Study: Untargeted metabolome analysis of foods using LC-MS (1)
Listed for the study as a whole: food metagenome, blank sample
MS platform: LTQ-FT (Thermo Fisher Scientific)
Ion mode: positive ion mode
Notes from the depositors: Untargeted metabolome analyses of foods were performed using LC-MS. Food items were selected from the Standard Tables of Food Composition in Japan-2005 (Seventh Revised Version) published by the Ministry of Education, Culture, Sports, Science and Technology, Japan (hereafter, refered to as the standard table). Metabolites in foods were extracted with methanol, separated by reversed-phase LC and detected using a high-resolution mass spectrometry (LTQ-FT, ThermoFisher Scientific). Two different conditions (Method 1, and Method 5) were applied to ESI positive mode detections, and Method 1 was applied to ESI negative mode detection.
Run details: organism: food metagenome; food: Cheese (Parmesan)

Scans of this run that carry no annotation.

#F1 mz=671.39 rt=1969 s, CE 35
mz=208.14 int=4.1 | mz=226.25 int=5.0 | mz=244.23 int=15.5 | mz=253.18 int=2.3 | mz=255.24 int=14.2 | mz=272.20 int=41.7 | mz=280.86 int=3.0 | mz=300.17 int=52.6 | mz=317.24 int=4.5 | mz=354.29 int=24.0 | mz=355.26 int=45.6 | mz=372.23 int=22.0 | mz=383.20 int=6.4 | mz=394.16 int=3.9 | mz=410.48 int=7.0 | mz=411.30 int=14.7 | mz=428.19 int=100.0 | mz=485.43 int=4.1 | mz=525.55 int=4.1 | mz=556.44 int=2.3 | mz=581.02 int=2.1 | mz=627.29 int=2.4 | mz=635.74 int=2.1 | mz=636.50 int=11.3 | mz=637.30 int=4.0 | mz=648.72 int=4.6 | mz=653.53 int=8.9 | mz=654.55 int=27.3

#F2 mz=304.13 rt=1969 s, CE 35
mz=109.99 int=7.2 | mz=156.01 int=57.1 | mz=165.99 int=1.4 | mz=258.12 int=100.0 | mz=286.08 int=73.9

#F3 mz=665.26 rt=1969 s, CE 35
mz=279.13 int=6.3 | mz=314.21 int=4.4 | mz=332.07 int=1.4 | mz=333.57 int=1.1 | mz=443.11 int=2.3 | mz=461.20 int=100.0 | mz=636.38 int=1.1 | mz=647.19 int=1.7

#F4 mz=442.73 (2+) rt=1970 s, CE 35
mz=263.12 int=1.5 | mz=425.03 int=1.5 | mz=434.13 int=100.0 | mz=434.93 int=15.9 | mz=494.37 int=1.3 | mz=605.40 int=1.9 | mz=622.40 int=2.5

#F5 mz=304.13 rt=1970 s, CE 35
mz=110.01 int=6.5 | mz=156.07 int=48.2 | mz=258.14 int=100.0 | mz=286.06 int=71.2

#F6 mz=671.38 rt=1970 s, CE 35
mz=210.31 int=2.6 | mz=226.16 int=11.3 | mz=228.31 int=2.4 | mz=238.06 int=4.7 | mz=244.21 int=27.7 | mz=255.21 int=15.1 | mz=272.23 int=44.1 | mz=280.20 int=3.5 | mz=281.13 int=4.8 | mz=300.21 int=67.8 | mz=317.15 int=3.1 | mz=337.26 int=4.0 | mz=354.27 int=35.0 | mz=355.33 int=40.0 | mz=372.39 int=25.3 | mz=400.32 int=2.6 | mz=411.19 int=25.9 | mz=428.20 int=100.0 | mz=428.81 int=4.8 | mz=430.23 int=3.8 | mz=485.42 int=9.7 | mz=543.20 int=4.5 | mz=625.67 int=2.6 | mz=626.48 int=2.8 | mz=634.36 int=5.7 | mz=636.38 int=11.6 | mz=653.32 int=14.9 | mz=654.39 int=29.6

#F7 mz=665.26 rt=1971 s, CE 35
mz=279.09 int=8.1 | mz=314.20 int=3.3 | mz=443.22 int=3.8 | mz=461.12 int=100.0 | mz=647.65 int=1.6

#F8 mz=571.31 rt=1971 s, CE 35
mz=213.13 int=3.6 | mz=214.11 int=4.4 | mz=230.12 int=100.0 | mz=231.09 int=62.0 | mz=232.16 int=8.9 | mz=243.11 int=1.4 | mz=329.17 int=9.7 | mz=330.36 int=8.8 | mz=331.30 int=2.6 | mz=343.05 int=2.2 | mz=440.32 int=1.5 | mz=441.19 int=1.1 | mz=460.54 int=1.1 | mz=554.20 int=26.8 | mz=555.25 int=11.9 | mz=556.39 int=4.2

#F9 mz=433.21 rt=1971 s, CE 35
mz=145.89 int=3.4 | mz=146.87 int=3.6 | mz=154.03 int=10.4 | mz=188.14 int=43.7 | mz=189.11 int=28.1 | mz=205.05 int=81.5 | mz=206.10 int=100.0 | mz=229.40 int=4.7 | mz=230.30 int=3.5 | mz=239.17 int=3.0 | mz=244.26 int=2.0 | mz=247.50 int=7.7 | mz=248.23 int=4.1 | mz=263.03 int=23.3 | mz=264.21 int=4.2 | mz=316.12 int=7.4 | mz=344.39 int=3.6 | mz=360.88 int=8.7 | mz=372.07 int=6.1 | mz=388.43 int=3.5 | mz=410.62 int=7.1 | mz=415.32 int=2.5 | mz=416.71 int=8.3 | mz=422.05 int=13.2 | mz=425.24 int=29.1

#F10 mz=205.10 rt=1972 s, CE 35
mz=188.00 int=100.0

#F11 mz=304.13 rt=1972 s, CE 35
mz=109.92 int=6.6 | mz=155.98 int=46.0 | mz=166.09 int=1.0 | mz=258.11 int=100.0 | mz=286.09 int=68.0

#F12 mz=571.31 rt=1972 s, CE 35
mz=213.11 int=7.0 | mz=214.04 int=3.2 | mz=230.08 int=100.0 | mz=231.12 int=60.1 | mz=232.14 int=8.0 | mz=259.31 int=1.8 | mz=296.99 int=1.6 | mz=315.31 int=1.2 | mz=324.83 int=2.0 | mz=329.25 int=8.9 | mz=330.28 int=9.6 | mz=343.41 int=1.2 | mz=420.50 int=1.2 | mz=422.27 int=1.8 | mz=439.62 int=1.8 | mz=440.37 int=3.6 | mz=441.63 int=1.3 | mz=456.86 int=1.0 | mz=459.49 int=2.0 | mz=510.77 int=1.3 | mz=526.25 int=1.5 | mz=537.22 int=1.8 | mz=554.22 int=32.1 | mz=555.29 int=13.2

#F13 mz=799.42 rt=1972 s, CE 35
mz=294.22 int=9.8 | mz=467.15 int=10.2 | mz=470.40 int=7.5 | mz=488.36 int=10.1 | mz=524.31 int=17.3 | mz=530.12 int=7.3 | mz=534.14 int=39.2 | mz=537.41 int=9.2 | mz=540.14 int=27.3 | mz=553.47 int=8.4 | mz=576.65 int=21.2 | mz=595.17 int=100.0 | mz=617.24 int=27.7 | mz=633.01 int=8.4 | mz=636.93 int=18.7 | mz=648.31 int=6.3 | mz=653.38 int=9.0 | mz=656.29 int=9.0 | mz=696.47 int=28.7 | mz=712.54 int=16.4 | mz=714.38 int=8.3 | mz=738.69 int=8.4 | mz=746.00 int=21.3 | mz=753.35 int=12.3 | mz=772.84 int=68.0 | mz=778.90 int=26.4 | mz=781.55 int=31.0 | mz=783.42 int=18.0

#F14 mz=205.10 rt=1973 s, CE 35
mz=188.03 int=100.0

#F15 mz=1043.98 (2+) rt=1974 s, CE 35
mz=671.83 int=20.9 | mz=753.02 int=79.2 | mz=898.65 int=100.0 | mz=1139.64 int=12.5 | mz=1804.29 int=39.0 | mz=1857.88 int=9.7 | mz=1881.22 int=15.9 | mz=1891.00 int=8.3 | mz=1893.01 int=9.3 | mz=1905.79 int=6.6 | mz=1915.45 int=6.5 | mz=1919.70 int=8.2 | mz=1921.27 int=17.2 | mz=1925.83 int=7.3 | mz=1935.29 int=10.1 | mz=1940.32 int=6.2 | mz=1950.08 int=6.1 | mz=1952.94 int=8.2 | mz=1968.28 int=15.6 | mz=1975.15 int=8.9 | mz=1980.28 int=6.3 | mz=1986.94 int=18.5 | mz=1989.62 int=21.9 | mz=1994.19 int=16.4 | mz=1995.39 int=23.9 | mz=1996.36 int=14.4 | mz=1997.13 int=9.6 | mz=1999.90 int=20.3

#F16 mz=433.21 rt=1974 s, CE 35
mz=146.11 int=11.5 | mz=159.29 int=3.8 | mz=188.09 int=30.2 | mz=189.10 int=36.2 | mz=205.00 int=100.0 | mz=206.01 int=85.8 | mz=229.07 int=12.9 | mz=229.95 int=4.0 | mz=247.15 int=46.0 | mz=248.19 int=11.1 | mz=260.98 int=4.3 | mz=263.26 int=7.6 | mz=269.13 int=5.8 | mz=308.16 int=4.4 | mz=316.25 int=17.2 | mz=317.07 int=10.4 | mz=332.68 int=5.8 | mz=335.31 int=4.0 | mz=336.31 int=4.9 | mz=342.34 int=4.2 | mz=351.62 int=4.8 | mz=360.68 int=5.9 | mz=366.82 int=3.7 | mz=397.33 int=7.6 | mz=415.23 int=25.7 | mz=416.25 int=7.0 | mz=425.19 int=11.4 | mz=426.26 int=4.9

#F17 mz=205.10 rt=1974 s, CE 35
mz=188.97 int=100.0

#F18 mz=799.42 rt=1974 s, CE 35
mz=283.21 int=51.0 | mz=355.64 int=100.0 | mz=372.18 int=72.6 | mz=411.43 int=55.7 | mz=455.53 int=55.4 | mz=551.47 int=53.1 | mz=560.47 int=70.8 | mz=571.10 int=29.8 | mz=617.17 int=20.8 | mz=739.88 int=53.0 | mz=779.45 int=33.6 | mz=780.62 int=27.8 | mz=781.46 int=76.5

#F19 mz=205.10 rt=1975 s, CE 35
mz=188.02 int=100.0

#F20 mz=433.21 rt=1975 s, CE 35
mz=146.11 int=5.2 | mz=151.09 int=1.6 | mz=158.92 int=2.2 | mz=186.85 int=11.6 | mz=188.09 int=37.3 | mz=189.00 int=32.8 | mz=205.01 int=100.0 | mz=206.07 int=90.2 | mz=229.13 int=13.5 | mz=230.15 int=2.6 | mz=247.04 int=22.5 | mz=248.09 int=5.7 | mz=263.08 int=6.0 | mz=312.82 int=1.7 | mz=316.09 int=24.1 | mz=316.96 int=6.5 | mz=334.66 int=2.5 | mz=336.34 int=7.0 | mz=337.37 int=1.9 | mz=388.06 int=8.3 | mz=412.91 int=2.1 | mz=415.30 int=17.1 | mz=416.25 int=10.2 | mz=416.95 int=8.0 | mz=422.09 int=4.3 | mz=424.85 int=11.8 | mz=425.95 int=7.8 | mz=427.28 int=2.1

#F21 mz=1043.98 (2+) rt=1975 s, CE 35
mz=671.91 int=5.7 | mz=752.91 int=26.7 | mz=817.44 int=3.0 | mz=898.48 int=29.3 | mz=1139.84 int=5.4 | mz=1342.67 int=2.1 | mz=1832.59 int=10.9 | mz=1902.02 int=9.7 | mz=1909.78 int=6.0 | mz=1914.02 int=7.3 | mz=1930.18 int=3.8 | mz=1939.68 int=5.8 | mz=1951.85 int=4.5 | mz=1953.79 int=4.7 | mz=1958.82 int=100.0 | mz=1961.09 int=2.3 | mz=1963.17 int=2.2 | mz=1965.88 int=27.2 | mz=1969.37 int=2.5 | mz=1975.99 int=3.1 | mz=1977.11 int=2.1 | mz=1985.25 int=3.6 | mz=1986.56 int=13.5 | mz=1988.85 int=22.4 | mz=1990.54 int=3.4 | mz=1993.53 int=2.2 | mz=1995.63 int=32.1 | mz=1999.11 int=92.9

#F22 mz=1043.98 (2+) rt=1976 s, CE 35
mz=752.85 int=20.5 | mz=898.49 int=40.6 | mz=1821.83 int=14.3 | mz=1831.00 int=17.2 | mz=1846.74 int=61.3 | mz=1854.44 int=19.3 | mz=1870.60 int=23.0 | mz=1928.44 int=13.3 | mz=1938.05 int=21.0 | mz=1942.17 int=73.6 | mz=1944.09 int=22.1 | mz=1962.43 int=25.4 | mz=1964.36 int=51.0 | mz=1969.12 int=56.9 | mz=1971.94 int=97.2 | mz=1976.17 int=88.2 | mz=1977.63 int=13.2 | mz=1979.09 int=18.0 | mz=1980.92 int=17.9 | mz=1982.52 int=44.3 | mz=1984.31 int=89.4 | mz=1987.48 int=12.3 | mz=1989.73 int=16.6 | mz=1990.36 int=67.1 | mz=1991.19 int=19.0 | mz=1993.68 int=100.0 | mz=1996.35 int=85.3 | mz=1997.25 int=17.8

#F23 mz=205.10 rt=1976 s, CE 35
mz=188.97 int=100.0

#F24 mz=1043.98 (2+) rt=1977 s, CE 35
mz=752.92 int=5.2 | mz=898.50 int=10.5 | mz=1835.00 int=21.9 | mz=1853.50 int=8.6 | mz=1905.87 int=4.0 | mz=1913.38 int=12.5 | mz=1917.93 int=4.8 | mz=1926.50 int=8.6 | mz=1938.97 int=40.6 | mz=1951.09 int=8.2 | mz=1962.72 int=4.0 | mz=1964.46 int=5.0 | mz=1967.51 int=27.4 | mz=1969.41 int=6.1 | mz=1971.19 int=3.9 | mz=1978.14 int=100.0 | mz=1981.62 int=6.4 | mz=1982.92 int=52.7 | mz=1984.99 int=3.6 | mz=1988.23 int=16.0 | mz=1990.04 int=8.9 | mz=1990.99 int=8.8 | mz=1991.66 int=5.8 | mz=1992.64 int=9.1 | mz=1994.62 int=3.7 | mz=1995.75 int=18.9 | mz=1996.85 int=5.9 | mz=1998.94 int=25.1

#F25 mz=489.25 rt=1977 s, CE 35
mz=166.91 int=1.8 | mz=197.09 int=2.4 | mz=213.14 int=1.9 | mz=227.02 int=1.1 | mz=229.30 int=2.5 | mz=243.28 int=3.4 | mz=244.14 int=17.7 | mz=245.22 int=3.2 | mz=246.30 int=1.2 | mz=247.09 int=2.3 | mz=261.19 int=100.0 | mz=303.32 int=1.5 | mz=341.22 int=8.6 | mz=342.29 int=7.1 | mz=357.61 int=1.1 | mz=370.33 int=1.6 | mz=374.21 int=1.9 | mz=375.25 int=1.4 | mz=407.31 int=3.2 | mz=425.43 int=2.6 | mz=427.20 int=3.2 | mz=443.29 int=3.4 | mz=444.24 int=1.4 | mz=445.16 int=2.1 | mz=470.40 int=5.7 | mz=471.33 int=5.3 | mz=472.05 int=2.6 | mz=480.64 int=3.1

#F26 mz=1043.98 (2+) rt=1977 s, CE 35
mz=570.53 int=3.5 | mz=671.95 int=20.9 | mz=752.95 int=97.0 | mz=753.61 int=6.3 | mz=817.58 int=6.2 | mz=898.50 int=100.0 | mz=1139.74 int=11.4 | mz=1853.80 int=4.2 | mz=1865.47 int=6.8 | mz=1871.49 int=6.8 | mz=1888.95 int=3.9 | mz=1917.39 int=9.0 | mz=1931.39 int=7.4 | mz=1935.87 int=6.7 | mz=1951.19 int=3.0 | mz=1952.43 int=32.3 | mz=1955.34 int=2.9 | mz=1957.64 int=18.2 | mz=1959.32 int=4.7 | mz=1962.26 int=7.3 | mz=1965.34 int=19.3 | mz=1968.53 int=3.4 | mz=1969.98 int=7.4 | mz=1973.93 int=3.2 | mz=1987.20 int=9.8 | mz=1991.26 int=11.3 | mz=1994.29 int=2.2 | mz=1998.70 int=2.8

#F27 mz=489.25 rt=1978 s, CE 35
mz=147.05 int=1.3 | mz=147.68 int=1.1 | mz=197.00 int=1.5 | mz=198.03 int=1.8 | mz=215.19 int=2.2 | mz=217.04 int=1.1 | mz=232.15 int=1.3 | mz=243.17 int=3.5 | mz=244.25 int=13.1 | mz=245.10 int=12.7 | mz=247.04 int=2.6 | mz=261.08 int=100.0 | mz=271.44 int=2.7 | mz=341.24 int=6.8 | mz=342.13 int=8.5 | mz=343.33 int=1.9 | mz=374.25 int=2.5 | mz=375.25 int=1.6 | mz=389.38 int=1.2 | mz=410.48 int=1.8 | mz=416.45 int=2.4 | mz=422.44 int=1.6 | mz=430.01 int=1.4 | mz=443.49 int=2.2 | mz=453.46 int=1.2 | mz=470.82 int=9.6 | mz=471.66 int=3.3 | mz=472.40 int=1.9

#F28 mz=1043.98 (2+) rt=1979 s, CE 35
mz=672.03 int=23.1 | mz=752.94 int=74.1 | mz=898.56 int=73.1 | mz=1139.69 int=20.5 | mz=1785.75 int=22.6 | mz=1867.84 int=16.6 | mz=1905.58 int=21.6 | mz=1911.77 int=90.3 | mz=1933.49 int=13.4 | mz=1934.57 int=21.8 | mz=1953.26 int=30.3 | mz=1959.16 int=13.8 | mz=1961.69 int=26.8 | mz=1964.15 int=36.4 | mz=1968.19 int=36.3 | mz=1969.34 int=43.8 | mz=1973.16 int=100.0 | mz=1978.74 int=25.1 | mz=1980.57 int=12.9 | mz=1981.99 int=19.3 | mz=1983.46 int=66.1 | mz=1984.99 int=32.0 | mz=1990.65 int=19.1 | mz=1992.87 int=53.6 | mz=1994.56 int=42.1 | mz=1995.95 int=71.7 | mz=1996.92 int=62.8 | mz=1999.83 int=65.7

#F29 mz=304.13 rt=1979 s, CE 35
mz=109.92 int=9.5 | mz=111.10 int=3.6 | mz=155.99 int=58.4 | mz=156.99 int=26.8 | mz=258.18 int=60.6 | mz=259.12 int=100.0 | mz=286.09 int=46.1 | mz=287.10 int=77.9 | mz=288.21 int=2.4 | mz=296.62 int=4.6

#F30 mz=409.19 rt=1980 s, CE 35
mz=144.17 int=1.6 | mz=146.05 int=3.6 | mz=188.03 int=33.0 | mz=188.99 int=17.8 | mz=205.00 int=100.0 | mz=206.08 int=88.8 | mz=215.16 int=1.6 | mz=263.82 int=1.1 | mz=270.27 int=3.8 | mz=279.27 int=5.0 | mz=281.07 int=1.4 | mz=292.36 int=2.7 | mz=293.16 int=2.6 | mz=295.88 int=2.1 | mz=308.03 int=1.5 | mz=334.08 int=4.4 | mz=335.05 int=2.2 | mz=350.60 int=3.4 | mz=392.35 int=3.5 | mz=400.66 int=4.0 | mz=402.38 int=1.4
